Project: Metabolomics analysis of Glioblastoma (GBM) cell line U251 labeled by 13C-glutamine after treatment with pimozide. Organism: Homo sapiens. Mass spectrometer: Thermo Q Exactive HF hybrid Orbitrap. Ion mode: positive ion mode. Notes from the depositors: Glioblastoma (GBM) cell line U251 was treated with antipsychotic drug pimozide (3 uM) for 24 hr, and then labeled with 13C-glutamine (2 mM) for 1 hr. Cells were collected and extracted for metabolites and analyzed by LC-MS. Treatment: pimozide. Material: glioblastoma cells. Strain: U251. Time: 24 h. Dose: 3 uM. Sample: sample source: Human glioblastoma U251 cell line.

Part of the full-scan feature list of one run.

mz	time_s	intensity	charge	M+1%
550.386	289	4.1e5	1	30
174.112	289	3.4e5	-	-
246.169	289	2.1e5	-	-
344.058	289	2.0e5	-	-
459.220	289	1.8e5	-	-
484.274	289	1.7e5	-	-
488.270	289	1.7e5	-	-
572.368	289	1.6e5	-	-
408.222	289	1.6e5	-	-
419.190	290	3.4e5	-	-
388.254	290	2.8e5	-	-
304.168	290	1.8e5	-	-
477.230	290	1.7e5	-	-
250.093	290	7.6e5	1	9
300.201	290	1.6e5	-	-
121.039	290	2.5e5	-	-
544.338	290	1.9e5	1	36
215.048	290	1.6e5	-	-
139.050	291	2.9e5	-	-
176.074	291	2.9e5	-	-
510.391	291	2.0e5	1	28
282.279	292	4.1e5	1	21
530.287	292	1.6e5	-	-
282.119	292	3.0e5	-	-
494.324	293	7.4e5	1	27
482.360	293	3.5e5	-	-
298.273	293	1.6e5	-	-
492.310	293	1.6e5	1	33
302.305	293	2.0e5	1	19
254.102	294	4.7e5	1	13
384.168	294	1.7e5	-	-
276.084	294	1.5e5	-	-
468.309	294	4.4e5	1	25
144.065	294	1.5e5	-	-
232.154	295	8.3e5	1	12
158.081	295	2.9e5	-	-
234.160	295	2.9e5	-	-
235.097	295	3.0e5	1	18
129.066	295	2.1e5	-	-
147.076	296	2.5e5	-	-
169.058	296	1.8e5	-	-
511.302	296	2.1e5	1	45
263.084	297	1.2e6	1	14
246.126	297	2.0e5	-	-
191.048	297	8.6e5	1	6
200.091	298	5.6e5	1	12
240.084	298	3.1e5	-	-
206.102	299	1.9e5	-	-
466.328	299	1.8e5	1	29
218.102	299	1.5e5	-	-
340.142	299	1.5e5	-	-
247.053	300	1.9e5	-	-
438.297	301	1.8e5	1	25
136.075	301	2.2e5	-	-
152.107	302	2.7e5	-	-
502.292	302	2.0e5	-	-
482.324	303	4.9e5	1	28
130.050	303	3.0e5	-	-
135.066	303	1.2e6	-	-
169.076	303	2.2e5	-	-
480.309	304	3.3e5	1	29
357.151	304	2.1e5	-	-
359.167	304	1.9e5	-	-
377.144	305	1.6e5	1	27
240.102	306	1.8e5	-	-
120.065	307	1.6e5	-	-
338.217	307	2.0e5	-	-
144.065	307	1.7e5	-	-
394.242	308	1.5e5	-	-
366.211	308	2.2e5	1	25
350.216	308	1.6e5	1	24
162.076	308	4.5e5	-	-
356.066	308	3.5e5	-	-
278.159	308	3.5e5	-	-
312.130	308	2.1e5	-	-
320.206	308	1.6e5	-	-
162.058	309	7.5e5	1	7
132.077	309	3.3e5	-	-
292.175	309	3.2e5	-	-
281.106	309	3.1e5	-	-
306.191	309	2.1e5	-	-
227.127	309	1.8e5	-	-
181.122	309	1.5e5	-	-
290.159	309	3.0e5	-	-
354.212	309	2.8e5	-	-
280.175	309	2.3e5	1	19
348.201	309	1.7e5	-	-
274.164	309	1.5e5	-	-
152.093	309	2.8e5	-	-
185.165	309	4.4e5	-	-
336.201	309	4.5e5	1	18
322.185	309	2.6e5	-	-
107.967	309	2.0e5	-	-
118.122	309	1.8e5	-	-
304.175	309	1.7e5	-	-
115.050	310	1.6e5	-	-
133.061	310	4.0e5	-	-
155.042	311	2.9e5	-	-
316.284	311	1.8e5	-	-
96.044	311	4.3e5	-	-
